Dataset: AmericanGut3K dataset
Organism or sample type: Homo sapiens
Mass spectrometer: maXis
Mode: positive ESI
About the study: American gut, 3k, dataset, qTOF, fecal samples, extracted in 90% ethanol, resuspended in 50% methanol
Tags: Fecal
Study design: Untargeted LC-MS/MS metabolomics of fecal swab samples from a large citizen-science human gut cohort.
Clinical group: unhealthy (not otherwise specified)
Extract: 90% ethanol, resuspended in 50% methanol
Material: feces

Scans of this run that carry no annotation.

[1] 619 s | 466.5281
mz,intensity
90.974,61
95.095,86
101.060,66
119.091,84
123.114,63
286.140,48
289.181,58
323.281,56
369.434,48
398.937,79
421.341,46
466.534,999

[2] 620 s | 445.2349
mz,intensity
149.017,185
257.133,170
273.096,113
341.190,129
353.227,124
371.235,180
375.098,88
379.163,206
399.237,587
400.232,88
428.360,93
443.216,268
443.331,999

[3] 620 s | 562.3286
mz,intensity
84.044,91
111.078,115
158.959,99
168.074,91
185.155,190
209.081,87
228.942,115
262.226,91
282.277,226
285.120,107
310.313,103
311.315,87
327.296,103
327.353,166
395.156,123
457.281,135
515.324,190
516.320,198
520.246,95
558.505,151
559.209,186
559.333,238
559.391,999
559.526,321
559.915,151
560.385,789
560.521,341
562.337,380

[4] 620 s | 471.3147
mz,intensity
121.102,999
165.128,866
469.249,633
469.384,566
469.429,733

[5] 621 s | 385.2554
mz,intensity
87.041,169
107.085,150
135.067,119
314.988,150
317.206,175
319.172,256
341.197,144
382.452,162
383.274,999
385.257,868

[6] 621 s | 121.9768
mz,intensity
98.951,522
103.954,999

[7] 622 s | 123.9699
mz,intensity
84.042,999

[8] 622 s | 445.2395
mz,intensity
353.680,52
361.063,44
363.270,34
375.207,72
390.712,59
399.234,60
443.227,82
443.296,284
445.242,999

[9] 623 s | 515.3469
mz,intensity
84.041,541
96.921,458
125.130,458
137.055,458
162.996,458
176.095,396
269.724,396
277.967,583
283.263,562
350.181,583
350.960,437
376.310,958
393.005,458
411.272,625
420.775,375
469.309,333
471.346,333
474.274,458
477.834,354
489.219,500
505.795,500
511.444,916
512.384,500
512.522,583
513.341,999
513.419,458
513.484,666

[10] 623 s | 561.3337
mz,intensity
98.988,37
149.095,52
199.015,38
327.329,36
377.176,40
411.265,34
457.280,84
458.281,40
474.267,43
494.444,37
502.348,41
515.322,129
515.379,65
519.260,52
520.273,64
539.295,36
558.390,46
559.379,829
559.524,203
561.326,999

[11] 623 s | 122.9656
mz,intensity
80.936,428
98.952,404
103.955,821
122.968,999

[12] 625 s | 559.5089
mz,intensity
87.043,71
135.115,104
139.078,104
183.066,59
187.030,77
195.100,62
206.134,89
262.184,59
283.267,80
330.843,56
351.081,71
371.239,59
399.221,83
400.909,71
457.281,107
478.007,62
513.370,56
515.314,261
516.331,104
520.280,74
537.288,56
541.357,68
556.406,95
556.580,98
557.326,62
557.402,157
557.939,116
559.516,999

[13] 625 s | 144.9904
mz,intensity
121.965,999
131.960,618

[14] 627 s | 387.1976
mz,intensity
286.974,34
298.095,45
341.187,148
342.196,70
371.230,47
385.160,59
385.261,326
387.200,999

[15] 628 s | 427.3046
mz,intensity
174.936,96
190.898,61
206.106,53
345.000,46
363.178,43
386.984,68
401.752,61
406.318,53
425.208,53
425.279,40
427.304,999

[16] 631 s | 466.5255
mz,intensity
135.098,58
267.131,68
283.173,43
382.923,37
396.985,39
405.295,41
409.348,46
421.345,46
423.328,33
426.403,46
466.532,999
